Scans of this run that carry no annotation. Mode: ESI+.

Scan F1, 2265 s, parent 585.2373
Mass,Relative
568.1104,10000
211.1538,2239
340.0246,1089

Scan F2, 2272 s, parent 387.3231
Mass,Relative
201.1581,10000
370.3317,5201
369.3266,1783
331.1477,1528
219.1484,970
173.0303,846
352.3214,332

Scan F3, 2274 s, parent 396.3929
Mass,Relative
378.3719,10000
354.3393,2028
336.3912,1781
360.4351,1556
379.4077,1263
338.2965,903
312.3685,757
337.3538,751
350.4317,745
322.3165,708

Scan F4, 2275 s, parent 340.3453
Mass,Relative
323.3499,10000
305.3091,4314
304.3519,512
270.2989,376
303.3252,321

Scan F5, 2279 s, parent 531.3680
Mass,Relative
513.4794,10000
475.2770,4169
473.5020,2074
459.3837,2066
522.4351,1947
514.3207,1381
418.4505,1372
233.2704,1229
471.5013,1162
433.6728,916

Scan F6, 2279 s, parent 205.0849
Mass,Relative
135.1171,10000
205.0839,9868
149.1312,8100
164.0193,5539

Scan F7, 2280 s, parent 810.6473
Mass,Relative
184.0725,10000
207.9973,6318
603.5296,2108
312.3239,1819
625.5160,1732
361.1891,1120
417.2569,931
338.3403,906
120.9653,687
227.1995,562

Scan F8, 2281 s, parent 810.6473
Mass,Relative
473.3177,10000
417.2572,1142
499.3647,1028
625.6677,842
361.2004,304

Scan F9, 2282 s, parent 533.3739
Mass,Relative
473.4494,10000
515.4473,9312
474.4121,6147
475.5193,2922
477.2783,1746
516.3969,1709
459.3943,1013
417.4913,687
487.5080,556
403.3773,548

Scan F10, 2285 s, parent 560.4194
Mass,Relative
473.3157,10000
543.3978,2032
542.4918,1279
515.3899,674
504.2469,658
505.3766,582
541.5108,425
378.3444,396
475.3800,367

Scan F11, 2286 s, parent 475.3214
Mass,Relative
363.1974,10000
362.1947,7036
306.1326,1925
419.2602,1896
307.1348,1766
361.1902,1085
305.1288,689
418.2580,444

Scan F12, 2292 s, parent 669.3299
Mass,Relative
652.3661,10000
295.2863,6406
651.6395,6348
340.0226,2296
609.3452,1522
613.3344,1283
660.6298,942
277.3029,916
484.4314,744
559.8123,659

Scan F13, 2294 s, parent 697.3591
Mass,Relative
680.3908,10000
679.7111,6860
323.3366,4211
637.5865,2737
638.6152,2198
652.5157,1683
340.0175,1547
599.6879,1287
678.6414,992
621.6393,663

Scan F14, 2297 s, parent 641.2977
Mass,Relative
624.4039,10000
623.5150,7005
585.4698,2268
581.4907,2029
340.1903,1778
567.5342,1659
371.3360,1651
517.5071,1449
565.5056,1323
583.4544,1232

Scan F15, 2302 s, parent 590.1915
Mass,Relative
573.4146,10000
572.4723,7083
571.5150,3339
490.4291,1464
531.6147,1354
534.3557,1332
532.5421,1328
555.5113,1217
530.4835,1041
545.5645,934

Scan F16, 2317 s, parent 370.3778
Mass,Relative
352.3563,10000
314.1866,3164
325.3278,1731
284.3311,913
310.3103,762
324.3250,726
342.3709,676
340.3570,397
355.2276,372

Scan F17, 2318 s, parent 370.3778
Mass,Relative
352.3335,10000
314.2176,2800
353.3399,1095
310.3377,841
315.2957,540
355.1094,533
325.3905,354
284.3353,321

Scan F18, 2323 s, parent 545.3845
Mass,Relative
489.3542,10000
500.3962,5586
527.5109,4448
488.4055,1921
499.5778,1255
432.4559,1083
471.4810,867
509.5536,750
528.4614,724
482.5246,617

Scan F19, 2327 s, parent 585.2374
Mass,Relative
568.2297,10000
211.1588,2659
567.5085,2498
339.9625,1718

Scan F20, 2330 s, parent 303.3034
Mass,Relative
135.1034,10000
149.1265,9540
163.1849,7801
247.2752,5263
233.2203,5011
121.1496,4978
205.1573,4664
191.1449,4324
221.2177,3806
207.1925,3598

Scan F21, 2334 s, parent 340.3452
Mass,Relative
323.3717,10000
305.3587,4495
304.3633,988
284.3265,548
303.3488,379

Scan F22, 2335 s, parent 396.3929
Mass,Relative
378.3726,10000
368.3510,2573
354.4315,2264
379.3549,2198
336.3571,1887
130.0223,1671
350.4174,1161
338.3957,1152
360.3403,1100
337.3562,1080

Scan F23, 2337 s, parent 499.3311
Mass,Relative
443.2692,10000
387.2067,1781
499.3315,1606

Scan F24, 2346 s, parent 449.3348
Mass,Relative
431.4179,10000
165.1235,1782
413.4219,1208
393.3535,1029
151.1406,745
389.4284,682
391.4593,570
432.3962,496
183.1577,488
309.3140,448

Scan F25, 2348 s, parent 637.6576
Mass,Relative
581.2412,10000
459.2546,4148
458.2532,3474
525.1848,3335
402.1898,3308
403.1934,2551
163.0756,1771
393.0850,1210
401.1864,1056
563.3351,755

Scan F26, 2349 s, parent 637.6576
Mass,Relative
581.2296,10000
326.3370,8916
582.2380,2246
312.3161,1055
629.2111,786
459.3257,620
619.5172,600
458.3645,474
620.5638,429
579.4045,349

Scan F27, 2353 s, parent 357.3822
Mass,Relative
339.3430,10000
232.1682,4333
301.3283,3663
212.2348,2399
171.1103,1860
212.0859,1843
137.1305,1757
353.0396,1689
312.3230,1636
240.0760,1593

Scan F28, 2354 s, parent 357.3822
Mass,Relative
312.3009,10000
265.2411,2377
283.2488,1835
269.2148,1787
315.2163,1499
245.2700,1492
340.2846,1051
273.3251,1042
329.3743,1017
151.1647,917

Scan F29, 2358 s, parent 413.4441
Mass,Relative
301.1393,10000
189.0152,1837
245.1532,1535
302.1427,1073
324.3314,732
395.4102,715
171.0044,695
395.3306,693
123.1166,618
287.2004,570

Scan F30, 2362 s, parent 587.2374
Mass,Relative
570.3385,10000
250.1630,5498
569.6989,5010
211.2130,1197
568.6656,1005
342.1216,888
457.3929,630
529.5729,610
458.2935,556
551.5914,464

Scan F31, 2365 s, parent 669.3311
Mass,Relative
557.3972,10000
583.5242,5576
651.6677,3018
652.5010,2495
471.4865,2291
639.5712,2233
295.2656,2113
501.4781,1740
527.3984,1410
597.6201,1289

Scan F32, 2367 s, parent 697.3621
Mass,Relative
680.2037,10000
323.3996,3118
384.4644,3096
227.1352,1752
283.2844,1393
255.2456,1110
637.4349,1074
599.5751,762
340.0089,733
689.0488,602

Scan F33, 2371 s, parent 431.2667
Mass,Relative
375.2305,10000
125.1292,1245
413.4329,1108
289.2472,678
307.2094,587
141.1635,576
414.3293,341
273.2013,320

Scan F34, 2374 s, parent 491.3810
Mass,Relative
473.4622,10000
435.3376,1825
455.5198,1207
474.3926,769
433.3837,679
165.1861,529
151.1648,491
463.4900,461
391.4662,424
270.3012,351

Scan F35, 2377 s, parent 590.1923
Mass,Relative
573.4231,10000
572.4994,7660
490.4966,3067
571.5089,2126
531.4615,1827
530.4036,1466
532.6724,1105
472.4799,1064
306.2396,876
545.5296,777

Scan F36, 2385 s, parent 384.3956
Mass,Relative
323.3292,10000
366.3710,6221
310.3088,2512
338.3769,1099
328.3563,837

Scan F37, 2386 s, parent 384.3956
Mass,Relative
366.3950,10000
323.3475,3940
367.3455,1400
328.3751,465
310.3743,358

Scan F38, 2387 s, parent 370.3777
Mass,Relative
352.4115,10000
314.3474,1204
353.3344,998
300.3132,554
324.3988,349

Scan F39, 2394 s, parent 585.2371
Mass,Relative
568.1432,10000
211.1874,2113
339.9447,1259

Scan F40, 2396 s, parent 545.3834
Mass,Relative
500.4245,10000
527.4367,9302
489.2325,7266
528.2885,2300
499.3627,1465
487.4359,1239
471.4819,1213
433.4012,886
485.3408,812
502.3779,617

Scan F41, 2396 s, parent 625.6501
Mass,Relative
313.3280,10000
105.0692,7607
312.3246,5469
314.3312,5259
339.2873,1184
91.0534,378
95.0845,315

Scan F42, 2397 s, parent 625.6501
Mass,Relative
313.3708,10000
312.3863,5176
314.3465,4988
339.3149,753
607.5311,401

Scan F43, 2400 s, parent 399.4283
Mass,Relative
299.2232,10000
231.2415,4922
255.2243,2279
273.1945,1727
199.1624,1705
369.3962,1228
343.3233,891
300.2322,889
129.1271,701
314.3525,675

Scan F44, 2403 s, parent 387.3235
Mass,Relative
201.1098,10000
219.1878,1036
173.0712,962
369.4443,759
331.1798,720
243.1689,578

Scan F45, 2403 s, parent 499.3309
Mass,Relative
443.2691,10000
387.2067,1833
499.3313,1620

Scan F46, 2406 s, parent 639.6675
Mass,Relative
327.3762,10000
583.3810,7373
326.3877,4592
621.5529,2494
622.5449,2406
312.3384,1517
579.5661,1416
604.8746,1255
582.3454,1021
584.4649,977

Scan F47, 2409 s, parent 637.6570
Mass,Relative
326.3436,10000
581.3139,3438
312.2949,1720
582.3655,749
619.4424,574
629.1773,486
580.0756,377

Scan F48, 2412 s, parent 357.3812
Mass,Relative
339.3722,10000
171.0506,3190
232.2773,1745
299.2978,1505
296.3382,1417
311.3217,1289
231.2712,1109
340.3371,981
189.1793,961
265.2584,858

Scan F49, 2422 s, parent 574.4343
Mass,Relative
556.4529,10000
557.3647,6401
518.3796,4500
487.3725,2262
555.4113,2149
516.5025,2106
461.4871,1743
519.3853,1469
538.7670,1465
539.4425,1276

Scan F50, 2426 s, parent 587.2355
Mass,Relative
570.2047,10000
250.1657,4556
569.2939,3723
211.2650,1277
458.3105,565
342.0180,485
213.2618,479
529.4307,473
531.4102,450
499.4356,338

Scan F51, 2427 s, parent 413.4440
Mass,Relative
395.3871,10000
396.4662,5986
301.1851,4050
368.0300,1347
377.2384,1305
329.0069,1201
269.2310,1055
287.2631,1054
203.2591,967
354.3601,858

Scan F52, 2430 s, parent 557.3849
Mass,Relative
445.2478,10000
501.3103,6201
389.1858,1026
295.1452,320

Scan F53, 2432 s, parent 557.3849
Mass,Relative
501.3571,10000
540.5820,3254
539.5881,2441
292.2826,1250
445.3795,684
475.5160,515
549.1210,372
538.7164,362

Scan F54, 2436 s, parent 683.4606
Mass,Relative
666.3667,10000
665.7121,3384
624.4824,2727
370.3951,2207
314.2741,1283
623.5782,890
355.1099,625
559.5394,522
625.4930,433
494.4224,427

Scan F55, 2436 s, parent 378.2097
Mass,Relative
97.0642,10000
350.3760,8591
95.0845,6282
99.0431,5903
337.3418,5374
150.0104,5272
238.9985,4782
110.8865,4771
329.1494,4632
273.8232,4536

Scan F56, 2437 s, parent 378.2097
Mass,Relative
360.4376,10000
361.3695,3393
99.0892,2458
157.0185,2202
318.3548,1930
113.0248,1751
319.3943,1675
322.3536,1503
137.1564,1228
97.1300,1201

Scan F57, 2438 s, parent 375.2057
Mass,Relative
319.1504,10000
357.3400,2117
320.1561,1134
189.2128,671
165.2086,611
358.2397,485
263.2419,392
123.0896,392

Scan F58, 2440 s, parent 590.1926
Mass,Relative
590.1938,10000
530.3660,1945
104.1066,1646
503.2116,659
240.0975,622
112.9848,584
358.3681,572
574.7936,546
238.8230,538
366.9493,522

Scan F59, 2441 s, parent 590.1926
Mass,Relative
573.4155,10000
572.4971,5257
571.7502,3028
530.5320,1681
531.4548,1525
460.1770,1421
545.5181,1092
532.4771,1066
554.8699,852
309.3735,788

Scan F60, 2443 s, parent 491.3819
Mass,Relative
473.3844,10000
431.4117,1226
435.3950,960
433.3927,886
455.3034,628
445.4925,483
474.3629,479
123.1556,465
417.3522,413
482.9890,394

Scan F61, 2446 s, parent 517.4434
Mass,Relative
405.3059,10000
363.3193,1378
502.4367,1229
445.3731,395
405.9734,392

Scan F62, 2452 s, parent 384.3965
Mass,Relative
366.3715,10000
323.3293,6597
310.3091,3525
328.3567,1114
342.3710,764
324.3610,469

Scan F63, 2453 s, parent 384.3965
Mass,Relative
366.3879,10000
323.3348,1877
367.4237,1427
310.3865,302

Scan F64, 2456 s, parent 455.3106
Mass,Relative
437.4757,10000
413.5042,5205
438.4080,5121
399.2379,3579
315.2191,2577
436.8466,2535
287.2718,2442
395.3765,1968
329.2899,1840
245.2708,1705

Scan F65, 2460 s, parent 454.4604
Mass,Relative
437.3870,10000
436.4515,8623
399.2128,1743
329.1687,1533
183.1972,1312
300.3543,1235
398.3878,1024
315.2579,964
267.3348,913
155.2009,807

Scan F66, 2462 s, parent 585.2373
Mass,Relative
568.2264,10000
567.4957,3047
211.1465,2686
340.0334,1481
566.4189,715
529.4075,653
472.3674,314

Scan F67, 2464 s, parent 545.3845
Mass,Relative
527.5039,10000
489.3369,8462
500.5000,4023
471.3372,2201
528.4299,1790
487.2572,1637
499.8432,1202
509.6231,1014
307.3291,996
459.3520,897

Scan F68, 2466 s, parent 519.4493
Mass,Relative
519.4501,10000
407.3259,1400
406.3228,1030
364.3250,1019
365.3278,918
504.4269,600
363.3219,349
252.2004,286
251.1970,285
447.4063,246

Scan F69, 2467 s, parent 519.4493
Mass,Relative
519.4493,10000
407.3099,5942
406.3290,3779
501.4352,1471
504.4423,1058
365.3164,846
405.3256,754
364.3586,627
447.4501,275
502.5295,248

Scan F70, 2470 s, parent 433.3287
Mass,Relative
289.1206,10000
275.0901,8037
141.1142,7256
127.1282,6929
293.1454,1978
99.1348,1765
307.1944,1741
148.9756,826
415.3224,498

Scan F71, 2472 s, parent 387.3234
Mass,Relative
201.1025,10000
369.2661,1306
173.0784,1072
243.1849,976
219.1414,922
370.3127,873
331.1570,727
217.1166,634
352.3554,518
149.0339,327

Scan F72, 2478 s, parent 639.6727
Mass,Relative
583.3120,10000
621.5306,4505
314.3660,3851
581.5423,2715
622.5137,2245
584.4122,1947
579.3997,1489
326.3532,1326
527.3736,1190
576.5950,927

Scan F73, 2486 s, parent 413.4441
Mass,Relative
301.1398,10000
302.1432,1515
189.0155,1501
171.0046,884
366.3731,833
353.3623,778
395.4068,662
203.1437,593
310.3093,589
175.1111,550

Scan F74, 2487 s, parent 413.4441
Mass,Relative
395.4330,10000
366.3940,6253
396.4446,5460
301.1852,4633
353.3915,2668
367.3997,2207
312.9559,2074
357.4431,1747
245.2466,1573
302.2243,1524

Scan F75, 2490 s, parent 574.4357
Mass,Relative
556.5452,10000
487.3457,7581
518.5005,6328
557.5461,6033
538.4880,2708
539.4990,2695
462.4223,2445
517.4436,2416
555.7277,2385
476.4848,2185

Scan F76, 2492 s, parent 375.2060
Mass,Relative
375.2066,10000
319.1445,7090
263.0822,1790

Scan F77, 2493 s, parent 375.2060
Mass,Relative
319.1719,10000
320.1622,1063

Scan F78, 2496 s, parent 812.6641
Mass,Relative
326.3405,10000
375.2065,9814
431.2689,9453
487.3311,3115
184.0726,1392
207.9973,1197
319.1444,576
627.5311,450
605.5460,354

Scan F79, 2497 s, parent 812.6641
Mass,Relative
487.3571,10000
326.3852,4404
627.6149,1641
431.3002,1265

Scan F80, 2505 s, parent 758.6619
Mass,Relative
617.6904,10000
184.0697,6851
740.7319,2456
618.7134,1907
741.7158,1821
573.5461,1709
699.7164,1041
429.1927,975
474.8715,871
504.2514,842

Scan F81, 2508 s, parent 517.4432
Mass,Relative
405.3405,10000
517.4484,8804
363.3144,1425
502.4115,1283
445.4092,462

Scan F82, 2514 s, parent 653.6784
Mass,Relative
327.3969,10000
283.3307,8267
328.3759,8159
255.1762,5078
227.2047,4897
635.6235,4397
636.6816,3176
607.5309,1670
367.3492,1627
256.2244,1604

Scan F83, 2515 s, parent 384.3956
Mass,Relative
366.3715,10000
310.3091,3909
323.3298,3113
324.3623,1259
342.3708,745
299.1636,404

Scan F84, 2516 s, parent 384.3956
Mass,Relative
366.4005,10000
323.3138,1035
310.3658,810

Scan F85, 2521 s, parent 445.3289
Mass,Relative
132.1378,10000
314.3405,3708
149.0228,1527
193.0851,1035
149.0595,600
427.3542,479
377.3166,443
333.2756,347
139.1478,305

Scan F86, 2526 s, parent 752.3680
Mass,Relative
184.0756,10000
665.3929,4104
734.6949,3887
707.5483,3376
626.4225,3079
735.5629,2615
611.4674,2247
501.3918,2046
717.5684,2041
743.2949,2040

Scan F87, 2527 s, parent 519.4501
Mass,Relative
407.3893,10000
406.3697,6468
501.5244,2673
504.4765,1599
365.3425,1342
364.3751,1204
405.3905,944
447.4728,571
463.3512,518
502.5158,433

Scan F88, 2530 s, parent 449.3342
Mass,Relative
431.4071,10000
393.4639,1260
391.4521,1232
123.0815,1108
413.4339,1078
309.3001,961
151.1219,782
389.4211,654
432.3182,573
109.0839,529

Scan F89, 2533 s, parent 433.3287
Mass,Relative
275.1364,10000
289.0743,8369
141.1237,6919
127.0864,5884
85.1154,3538
307.1716,1758
293.1205,1700
99.0998,1641
149.0323,1578
415.3951,565

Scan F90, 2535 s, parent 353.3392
Mass,Relative
353.3354,10000
335.3295,3265
285.2773,1001
109.1005,977
111.1162,892
95.0848,782
97.1005,749
317.3196,630
123.1165,568
149.1316,528

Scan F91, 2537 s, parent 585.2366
Mass,Relative
568.0037,10000
566.5147,1304
340.0420,1184
211.2000,1016
529.3574,750
341.2968,448
527.6100,419

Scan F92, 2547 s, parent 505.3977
Mass,Relative
487.4484,10000
449.2637,7998
448.3719,2003
469.3906,1284
447.3937,802
459.4582,799
393.2857,674
488.3550,586
445.4143,520
486.7779,482

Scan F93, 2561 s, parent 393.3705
Mass,Relative
123.1162,10000
137.1319,9979
109.1005,9528
393.3673,9213
95.0849,7132
183.1373,6450
113.0591,5490
97.1005,4793
151.1474,4557
111.1162,4274

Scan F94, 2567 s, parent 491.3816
Mass,Relative
473.4682,10000
431.4326,1293
433.5236,960
446.4225,817
435.3990,804
123.1422,732
455.4085,606
474.3187,585
445.4713,574
403.4615,341

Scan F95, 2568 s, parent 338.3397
Mass,Relative
321.2843,10000
303.2675,5611
240.2133,1241
254.2756,1237
320.3251,1126
212.2388,1102
282.2193,1009
226.2454,838
198.1637,572
170.1983,522

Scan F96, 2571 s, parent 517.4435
Mass,Relative
405.3834,10000
363.3591,1460
502.4515,1219
445.4535,365

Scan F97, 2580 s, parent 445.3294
Mass,Relative
132.1378,10000
314.3406,3887
149.0228,2002
389.2206,1449
193.0855,684
149.0591,591
427.3543,423
333.2754,367
97.1006,326

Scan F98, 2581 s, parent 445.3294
Mass,Relative
139.0896,10000
307.1724,8647
314.3150,8345
289.1072,7568
132.1727,7495
427.4449,6182
287.0424,5825
141.1387,5337
389.2525,5010
429.1423,2258

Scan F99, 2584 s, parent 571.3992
Mass,Relative
553.5380,10000
515.3631,6419
562.8709,6370
554.4061,4989
563.5222,2781
535.5495,1500
459.4245,1474
513.4258,1424
539.8546,1387
511.4998,1323

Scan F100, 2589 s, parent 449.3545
Mass,Relative
431.4550,10000
309.2212,4512
308.2538,3887
141.1849,2886
142.1196,2047
290.2515,1699
291.2236,1611
391.4368,1361
123.1172,1327
307.2564,1111

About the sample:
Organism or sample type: Homo sapiens
Instrument: LTQ Orbitrap Velos
Extract: MPLEx chloroform phase (lipids)
Method: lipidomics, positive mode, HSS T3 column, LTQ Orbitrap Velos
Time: 36 h
Material: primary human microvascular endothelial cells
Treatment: icMERS-CoV infection
Title: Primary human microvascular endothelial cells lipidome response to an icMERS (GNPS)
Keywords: omics, lipidomics, MERS-CoV
